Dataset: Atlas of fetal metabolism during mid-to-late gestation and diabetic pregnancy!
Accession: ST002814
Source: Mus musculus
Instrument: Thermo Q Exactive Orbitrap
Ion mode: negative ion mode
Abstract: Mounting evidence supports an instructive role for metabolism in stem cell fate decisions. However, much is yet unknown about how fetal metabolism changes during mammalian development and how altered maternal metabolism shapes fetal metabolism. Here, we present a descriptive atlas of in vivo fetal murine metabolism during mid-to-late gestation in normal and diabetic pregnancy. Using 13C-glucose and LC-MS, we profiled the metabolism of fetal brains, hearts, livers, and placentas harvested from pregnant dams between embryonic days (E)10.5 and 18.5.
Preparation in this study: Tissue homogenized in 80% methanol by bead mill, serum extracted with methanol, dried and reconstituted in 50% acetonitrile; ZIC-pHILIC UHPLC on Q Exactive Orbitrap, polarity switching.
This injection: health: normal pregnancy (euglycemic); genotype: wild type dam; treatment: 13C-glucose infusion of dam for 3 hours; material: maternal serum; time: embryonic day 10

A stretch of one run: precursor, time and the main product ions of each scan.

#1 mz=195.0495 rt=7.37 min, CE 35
59.0123 = 12; 71.0123 = 7; 72.9915 = 6; 75.0071 = 100; 87.0072 = 12;
89.0228 = 15; 99.0072 = 10; 129.0176 = 34; 177.0388 = 18; 195.0495 = 70

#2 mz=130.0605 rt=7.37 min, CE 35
85.0279 = 3; 88.0388 = 100

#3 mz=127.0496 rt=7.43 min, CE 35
58.9924 = 4; 68.9941 = 3; 88.0388 = 100

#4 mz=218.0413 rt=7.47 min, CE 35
58.0589 = 51; 124.0059 = 100; 150.8163 = 54; 170.1011 = 63; 180.8970 = 62

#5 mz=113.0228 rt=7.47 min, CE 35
55.0173 = 4; 57.0331 = 16; 67.0174 = 3; 71.0123 = 3; 83.0123 = 6;
84.0200 = 16; 85.0279 = 100; 86.0312 = 9; 95.0122 = 8; 113.0227 = 13

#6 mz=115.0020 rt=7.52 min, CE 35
58.0364 = 15; 59.0398 = 11; 71.0123 = 42; 85.0234 = 8; 86.0266 = 13;
86.0312 = 66; 87.0072 = 10; 87.0346 = 100; 88.0380 = 16; 97.0190 = 10

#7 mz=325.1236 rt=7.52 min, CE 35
109.0391 = 2; 125.0340 = 3; 127.0496 = 18; 128.0336 = 6; 145.0601 = 100

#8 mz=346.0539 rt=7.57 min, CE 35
78.9574 = 100; 96.9679 = 32; 124.0057 = 3; 134.0455 = 14; 150.9788 = 4;
211.0002 = 2; 346.0548 = 4

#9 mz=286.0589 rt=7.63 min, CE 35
79.9556 = 6; 80.9635 = 8; 124.0057 = 7; 136.0057 = 4; 166.0163 = 100

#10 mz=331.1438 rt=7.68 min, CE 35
125.0338 = 3; 127.0495 = 18; 128.0336 = 6; 145.0601 = 100; 214.0020 = 4;
216.0040 = 4; 285.0265 = 4; 301.0353 = 2; 303.0376 = 8; 313.0213 = 3

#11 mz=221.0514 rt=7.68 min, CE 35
60.0507 = 15; 91.0487 = 64; 92.0330 = 27; 115.8519 = 20; 124.0060 = 100;
128.0334 = 42; 129.0370 = 30; 137.0228 = 45; 159.0646 = 27

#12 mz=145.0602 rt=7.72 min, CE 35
74.0230 = 11; 84.0438 = 17; 98.0228 = 8; 101.0705 = 16; 109.0391 = 19;
125.0340 = 15; 127.0496 = 85; 128.0335 = 46; 128.0530 = 14; 145.0601 = 100

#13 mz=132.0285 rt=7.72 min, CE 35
86.0231 = 3; 88.0388 = 100; 114.0178 = 5; 132.0285 = 41

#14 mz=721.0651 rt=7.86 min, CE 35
285.0393 = 82; 311.0188 = 23; 329.0289 = 54; 384.9855 = 31; 401.0174 = 26;
511.0644 = 75; 525.0803 = 100; 527.0952 = 31; 555.0545 = 32; 659.0648 = 100

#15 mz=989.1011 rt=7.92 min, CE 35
159.1123 = 3; 273.0717 = 3; 291.0821 = 7; 555.9698 = 2; 611.0111 = 7;
635.0119 = 4; 639.0073 = 3; 651.0071 = 3; 653.0220 = 32; 697.0116 = 100

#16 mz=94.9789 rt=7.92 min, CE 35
76.9684 = 100; 94.9789 = 61

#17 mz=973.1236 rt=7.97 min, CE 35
88.0388 = 3; 159.1122 = 5; 273.0714 = 4; 291.0823 = 10; 313.0513 = 3;
595.0333 = 4; 619.0344 = 3; 635.0291 = 6; 637.0446 = 18; 681.0345 = 100

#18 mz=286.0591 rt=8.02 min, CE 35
79.9556 = 6; 80.9635 = 8; 124.0057 = 4; 136.0056 = 4; 166.0163 = 100

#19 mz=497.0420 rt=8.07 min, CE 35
74.0232 = 3; 86.0231 = 8; 114.0544 = 5; 143.0808 = 15; 155.0810 = 6;
157.0966 = 100; 158.1004 = 4; 337.9904 = 3; 365.0732 = 7; 407.0470 = 3

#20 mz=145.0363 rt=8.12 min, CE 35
57.0330 = 10; 59.0122 = 9; 85.0279 = 60; 87.0072 = 90; 102.0544 = 100;
103.0382 = 10; 103.0578 = 16; 128.0335 = 56; 129.0175 = 21; 129.0371 = 7

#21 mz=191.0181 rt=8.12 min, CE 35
57.0330 = 7; 71.0123 = 23; 83.0121 = 9; 85.0280 = 16; 87.0071 = 100;
89.0227 = 11; 101.0227 = 20; 111.0071 = 42; 112.0103 = 5; 129.0174 = 6

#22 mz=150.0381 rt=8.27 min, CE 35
61.0190 = 44; 66.0145 = 24; 74.0229 = 33; 77.0138 = 29; 88.0386 = 28;
122.0357 = 100; 134.0342 = 29

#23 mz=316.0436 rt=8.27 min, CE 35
199.0288 = 4; 200.0325 = 5; 228.0639 = 7; 243.0644 = 4; 244.0676 = 6;
270.0476 = 9; 271.0504 = 12; 272.0536 = 46; 290.0642 = 16; 316.0432 = 100

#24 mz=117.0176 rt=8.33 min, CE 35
60.9916 = 16; 71.0122 = 5; 72.9681 = 5; 73.0279 = 100; 74.0312 = 3;
117.0176 = 7

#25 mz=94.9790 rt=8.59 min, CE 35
76.9684 = 100; 94.9789 = 47

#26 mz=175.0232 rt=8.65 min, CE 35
69.0329 = 11; 78.9575 = 15; 85.0279 = 4; 86.9857 = 3; 87.0071 = 100;
88.0105 = 7; 113.0227 = 7; 132.0847 = 4; 133.0318 = 3; 156.9427 = 10

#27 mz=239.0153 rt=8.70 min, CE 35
64.9509 = 6; 74.0054 = 62; 86.0231 = 12; 91.0204 = 3; 117.9951 = 5;
120.0108 = 100; 124.0057 = 43; 126.0907 = 15; 151.9829 = 10; 223.0270 = 24

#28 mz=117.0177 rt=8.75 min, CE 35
60.9916 = 13; 72.9681 = 4; 73.0279 = 100; 74.0313 = 4; 99.0070 = 8;
117.0176 = 28

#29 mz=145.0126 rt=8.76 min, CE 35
56.9943 = 4; 57.0331 = 9; 71.0123 = 4; 73.0279 = 15; 99.0070 = 3;
101.0227 = 100; 102.0260 = 12; 145.0125 = 10

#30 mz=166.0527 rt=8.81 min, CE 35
60.9916 = 1; 68.9942 = 12; 79.9557 = 35; 80.9636 = 3; 86.9682 = 1;
122.0235 = 1; 122.0313 = 1; 122.9658 = 2; 124.0057 = 2; 166.0527 = 100

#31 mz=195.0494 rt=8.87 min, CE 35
72.0155 = 5; 72.9915 = 8; 75.0072 = 10; 78.9574 = 21; 80.9636 = 9;
86.0312 = 6; 87.0345 = 4; 96.9679 = 100; 115.0295 = 8; 195.0504 = 7

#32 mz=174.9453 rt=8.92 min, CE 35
78.9574 = 100; 158.9237 = 26

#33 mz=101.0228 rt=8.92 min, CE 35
56.0429 = 4; 56.9942 = 100; 57.0333 = 11; 60.9915 = 41; 71.0127 = 4;
73.0279 = 8; 101.0227 = 59

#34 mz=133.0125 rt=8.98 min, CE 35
71.0122 = 46; 72.0155 = 4; 72.9915 = 10; 87.0071 = 2; 89.0228 = 9;
96.9679 = 4; 115.0020 = 100; 116.0053 = 16; 133.0124 = 40

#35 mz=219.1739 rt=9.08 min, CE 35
219.0995 = 1; 219.1291 = 1; 219.1741 = 100; 219.2090 = 1; 219.2628 = 1

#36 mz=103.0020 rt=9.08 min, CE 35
57.0331 = 6; 59.0123 = 100; 60.0076 = 7; 73.0281 = 3; 103.0020 = 6

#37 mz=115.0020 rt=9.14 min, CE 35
71.0122 = 100; 71.0486 = 5; 72.0156 = 6; 115.0024 = 9

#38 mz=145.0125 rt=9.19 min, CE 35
56.9943 = 100; 71.0484 = 15; 73.0277 = 18; 83.0486 = 38; 86.0232 = 20;
99.0411 = 15; 101.0227 = 45; 101.0591 = 60; 102.0545 = 41; 114.0537 = 14

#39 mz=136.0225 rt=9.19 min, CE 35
73.0190 = 23; 73.9949 = 4; 74.0223 = 22; 74.9982 = 4; 78.9574 = 5;
91.0296 = 3; 92.0330 = 4; 118.0121 = 100; 119.0154 = 8; 136.0225 = 39

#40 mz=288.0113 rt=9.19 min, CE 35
86.0231 = 10; 100.0387 = 13; 102.0543 = 63; 112.0019 = 2; 128.0336 = 5;
132.0285 = 2; 144.0285 = 4; 146.0442 = 38; 172.0234 = 92; 190.0341 = 100

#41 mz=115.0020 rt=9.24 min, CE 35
57.9447 = 8; 59.0122 = 13; 60.9916 = 100; 71.0122 = 10; 72.0155 = 36;
72.9680 = 39; 73.0192 = 69; 73.0279 = 93; 74.0224 = 12; 99.0077 = 9

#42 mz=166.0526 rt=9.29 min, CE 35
68.9942 = 18; 79.9557 = 34; 80.9634 = 4; 122.0312 = 2; 136.0513 = 1;
166.0526 = 100

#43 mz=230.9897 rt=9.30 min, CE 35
71.0123 = 7; 79.9556 = 3; 107.0485 = 19; 115.0021 = 34; 133.0125 = 100;
151.0389 = 4; 187.0052 = 9

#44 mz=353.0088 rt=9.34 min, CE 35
114.9499 = 3; 183.9712 = 4; 211.9662 = 6; 221.0395 = 3; 236.9012 = 19;
237.0345 = 13; 263.0000 = 4; 265.0297 = 100; 309.0194 = 29; 353.0089 = 4

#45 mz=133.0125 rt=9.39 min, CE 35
71.0122 = 43; 72.0155 = 3; 72.9915 = 9; 89.0226 = 7; 115.0020 = 100;
116.0053 = 14; 133.0125 = 38

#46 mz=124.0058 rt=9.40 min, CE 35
71.0787 = 21; 79.9557 = 47; 94.0286 = 51; 104.0808 = 27; 124.0059 = 100

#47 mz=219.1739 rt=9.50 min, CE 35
219.0764 = 1; 219.1003 = 1; 219.1391 = 1; 219.1740 = 100; 219.2189 = 1;
219.2586 = 1

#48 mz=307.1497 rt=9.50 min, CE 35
59.0126 = 7; 71.0123 = 9; 89.0231 = 10; 109.0283 = 8; 125.1066 = 100;
130.0853 = 21; 145.0965 = 46; 155.1169 = 14; 167.1174 = 22; 187.1071 = 91

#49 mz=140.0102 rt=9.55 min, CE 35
58.0078 = 9; 73.0279 = 22; 78.9574 = 59; 89.9481 = 10; 97.0044 = 12;
122.9053 = 100

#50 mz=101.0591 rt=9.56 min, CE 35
56.9943 = 84; 60.9916 = 50; 73.0278 = 3; 99.0411 = 4; 101.0591 = 100

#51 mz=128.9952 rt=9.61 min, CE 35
58.9923 = 77; 63.9216 = 2; 68.9942 = 64; 85.0278 = 6; 101.0704 = 5;
101.8659 = 2; 107.1035 = 2; 128.9951 = 100

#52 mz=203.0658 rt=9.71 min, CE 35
88.0388 = 12; 113.0706 = 3; 114.0545 = 4; 115.0860 = 100; 141.0652 = 9;
157.0601 = 3; 159.0759 = 49; 159.1120 = 7; 185.0552 = 10; 203.0658 = 14

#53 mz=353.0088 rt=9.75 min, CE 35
114.9498 = 2; 183.9713 = 4; 211.9667 = 7; 236.9994 = 3; 237.0345 = 14;
262.9989 = 3; 265.0296 = 100; 283.0405 = 2; 309.0194 = 29; 353.0091 = 4

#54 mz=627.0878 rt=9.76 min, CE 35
88.0387 = 24; 157.0966 = 28; 159.1122 = 70; 201.0866 = 28; 247.0922 = 24;
265.0295 = 53; 273.0717 = 59; 291.0822 = 100; 309.0194 = 89; 367.9953 = 18

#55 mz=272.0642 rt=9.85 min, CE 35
59.9836 = 14; 74.0230 = 8; 86.0231 = 100; 88.0387 = 24; 112.0021 = 19;
114.0544 = 97; 132.0287 = 17; 141.0653 = 9; 158.0440 = 16; 187.0708 = 89

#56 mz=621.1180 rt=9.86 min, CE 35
214.0019 = 11; 241.0584 = 7; 255.0286 = 3; 267.0286 = 4; 283.0235 = 13;
285.0398 = 7; 301.0340 = 58; 311.0184 = 69; 329.0291 = 100

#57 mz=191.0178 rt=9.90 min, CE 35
57.0329 = 5; 85.0278 = 33; 86.0312 = 3; 87.0071 = 56; 88.0104 = 3;
111.0072 = 100; 112.0106 = 9; 129.0179 = 8; 191.0182 = 7

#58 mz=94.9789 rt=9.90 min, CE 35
76.9684 = 100; 94.9789 = 67

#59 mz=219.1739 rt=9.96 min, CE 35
219.1293 = 1; 219.1740 = 100; 219.2088 = 2; 219.2580 = 1

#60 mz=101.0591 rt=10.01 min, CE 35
56.9943 = 80; 59.0121 = 2; 60.9915 = 45; 71.0122 = 4; 73.0279 = 4;
86.0228 = 2; 88.0388 = 4; 99.0413 = 4; 101.0591 = 100

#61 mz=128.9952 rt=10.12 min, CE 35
58.9923 = 86; 68.9941 = 76; 85.0279 = 9; 90.9814 = 2; 128.9951 = 100

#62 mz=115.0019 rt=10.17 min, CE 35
59.0124 = 9; 60.9915 = 100; 71.0489 = 7; 72.9682 = 47; 73.0279 = 62;
99.0078 = 6

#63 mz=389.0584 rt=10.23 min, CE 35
88.0387 = 11; 96.9584 = 100; 157.0966 = 10; 159.1122 = 29; 187.0708 = 4;
201.0864 = 11; 203.1020 = 5; 247.0924 = 6; 273.0716 = 22; 291.0821 = 33

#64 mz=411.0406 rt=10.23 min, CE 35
114.0546 = 18; 126.0156 = 17; 154.0467 = 34; 159.1121 = 19; 223.0681 = 17;
225.0843 = 100; 269.0746 = 27; 273.0712 = 15; 291.0831 = 15; 313.0641 = 72

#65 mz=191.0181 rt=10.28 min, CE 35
57.0330 = 3; 71.0124 = 3; 85.0279 = 28; 86.0312 = 4; 87.0071 = 64;
88.0106 = 5; 111.0071 = 100; 112.0106 = 11; 129.0175 = 7; 191.0183 = 7

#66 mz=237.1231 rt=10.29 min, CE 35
78.9573 = 13; 79.9556 = 2; 86.9595 = 2; 94.9787 = 4; 127.9208 = 2;
156.9351 = 5; 166.0526 = 15; 193.1322 = 14; 200.9010 = 2; 237.1231 = 100

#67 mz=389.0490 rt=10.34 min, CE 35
96.9584 = 100; 159.1124 = 2; 291.0823 = 3

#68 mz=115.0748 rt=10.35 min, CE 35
53.9834 = 4; 58.0690 = 4; 68.9942 = 10; 71.0122 = 100; 71.0486 = 9;
72.0154 = 6; 112.8765 = 5; 115.0748 = 44

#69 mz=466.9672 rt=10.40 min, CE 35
96.9582 = 35; 114.9501 = 24; 156.9606 = 24; 174.9362 = 46; 213.0592 = 14;
225.0353 = 13; 231.1647 = 14; 248.9976 = 17; 251.0139 = 50; 369.0032 = 100

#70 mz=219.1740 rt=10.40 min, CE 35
96.9584 = 13; 98.9541 = 10; 98.9624 = 2; 219.1741 = 100

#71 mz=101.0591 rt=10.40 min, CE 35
56.9943 = 80; 58.0281 = 2; 60.9916 = 45; 73.0278 = 4; 99.0413 = 2;
101.0591 = 100

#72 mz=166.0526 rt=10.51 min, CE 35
68.9941 = 22; 78.9573 = 2; 79.9557 = 35; 80.9637 = 3; 122.0309 = 2;
166.0526 = 100

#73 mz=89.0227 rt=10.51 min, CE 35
59.0122 = 4; 60.9915 = 6; 71.0121 = 3; 73.0100 = 3; 89.0228 = 100

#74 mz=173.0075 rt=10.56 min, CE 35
85.0073 = 2; 85.0279 = 100; 86.0312 = 10; 111.0071 = 10; 129.0176 = 13

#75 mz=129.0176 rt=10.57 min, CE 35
58.9923 = 26; 68.9942 = 23; 85.0075 = 2; 85.0279 = 100; 86.0311 = 12;
129.0174 = 6

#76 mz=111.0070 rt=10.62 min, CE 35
67.0173 = 33; 69.9826 = 5; 83.0122 = 6; 111.0070 = 100

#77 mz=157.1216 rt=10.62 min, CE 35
57.9458 = 2; 113.0590 = 3; 157.1218 = 100

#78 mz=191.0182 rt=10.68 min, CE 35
57.0330 = 3; 85.0278 = 32; 86.0312 = 3; 87.0071 = 48; 88.0105 = 4;
111.0071 = 100; 112.0104 = 12; 129.0175 = 6; 191.0181 = 7

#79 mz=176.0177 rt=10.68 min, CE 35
78.9573 = 27; 86.0313 = 18; 87.0345 = 100; 88.0380 = 70; 113.0139 = 8;
114.0171 = 14; 128.9957 = 3; 131.0245 = 8; 132.0272 = 18; 158.9232 = 7

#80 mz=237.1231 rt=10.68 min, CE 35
78.9572 = 6; 91.9674 = 2; 94.9791 = 5; 149.9845 = 4; 150.9886 = 2;
166.0526 = 15; 193.1335 = 15; 200.8997 = 2; 218.9087 = 3; 237.1232 = 100

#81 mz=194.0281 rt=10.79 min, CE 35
87.0346 = 29; 88.0105 = 24; 88.0380 = 19; 89.0139 = 35; 90.0173 = 14;
113.0138 = 55; 114.0172 = 100; 115.0205 = 7; 132.0277 = 7; 194.0282 = 10

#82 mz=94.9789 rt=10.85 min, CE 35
76.9684 = 100; 94.9789 = 64

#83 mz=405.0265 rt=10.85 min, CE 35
85.0278 = 10; 87.0071 = 19; 111.0071 = 100; 129.0176 = 8; 173.0074 = 6;
191.0181 = 61

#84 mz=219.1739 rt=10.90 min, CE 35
219.0751 = 1; 219.0988 = 1; 219.1297 = 1; 219.1741 = 100; 219.2009 = 1;
219.2083 = 1; 219.2619 = 1

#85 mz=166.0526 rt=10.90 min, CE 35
68.9941 = 15; 79.9557 = 34; 80.9635 = 3; 122.0313 = 1; 122.9657 = 2;
140.9755 = 1; 166.0526 = 100

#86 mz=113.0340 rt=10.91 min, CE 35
50.9415 = 9; 68.9940 = 100; 69.0245 = 14; 75.0977 = 10; 85.1097 = 9;
93.0165 = 14

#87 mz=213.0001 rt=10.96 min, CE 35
86.9684 = 28; 87.0071 = 100; 87.0286 = 2; 99.0047 = 3; 126.9996 = 24;
150.9999 = 13

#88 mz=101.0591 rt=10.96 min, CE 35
56.9943 = 100; 60.9916 = 59; 71.0125 = 2; 99.0410 = 3; 101.0591 = 76

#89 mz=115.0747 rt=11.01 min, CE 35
59.0125 = 8; 68.9942 = 20; 71.0122 = 100; 71.0489 = 17; 73.0998 = 8;
84.0223 = 7; 92.9929 = 7; 115.0747 = 71

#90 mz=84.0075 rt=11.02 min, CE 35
55.8904 = 88; 60.8298 = 100; 66.1273 = 100

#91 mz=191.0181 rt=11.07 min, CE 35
57.0330 = 3; 85.0279 = 33; 86.0313 = 3; 87.0071 = 41; 88.0106 = 4;
111.0071 = 100; 112.0105 = 14; 129.0175 = 7; 173.0073 = 4; 191.0182 = 6

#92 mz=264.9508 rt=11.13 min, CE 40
78.9574 = 82; 96.9682 = 10; 122.9836 = 16; 136.9631 = 10; 148.9625 = 8;
157.9614 = 6; 158.9235 = 9; 166.9734 = 100; 176.9345 = 21; 198.9356 = 11

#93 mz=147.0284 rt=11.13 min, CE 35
85.0279 = 99; 87.0068 = 100; 147.0282 = 85

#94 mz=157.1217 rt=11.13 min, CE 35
113.0593 = 7; 141.9099 = 3; 157.1217 = 100

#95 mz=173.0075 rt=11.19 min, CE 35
62.9660 = 3; 85.0278 = 17; 111.0072 = 70; 112.0106 = 7; 131.0809 = 8;
154.9458 = 100; 154.9583 = 45; 154.9971 = 11; 155.9456 = 8; 170.7876 = 3

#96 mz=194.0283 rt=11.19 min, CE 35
87.0346 = 27; 88.0106 = 16; 88.0380 = 18; 89.0138 = 22; 96.9679 = 33;
113.0139 = 45; 114.0172 = 100; 176.0170 = 9; 176.9273 = 13; 194.0286 = 11

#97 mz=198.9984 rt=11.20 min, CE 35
58.9923 = 19; 68.9942 = 27; 78.9574 = 6; 128.9952 = 100; 146.9859 = 13;
159.1123 = 3

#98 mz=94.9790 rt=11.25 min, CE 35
76.9684 = 100; 94.9789 = 61

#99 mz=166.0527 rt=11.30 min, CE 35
60.9916 = 2; 68.9941 = 13; 79.9557 = 36; 80.9635 = 3; 122.0311 = 1;
122.9658 = 5; 140.9764 = 3; 166.0527 = 100

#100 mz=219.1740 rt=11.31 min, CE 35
78.9574 = 1; 219.1741 = 100
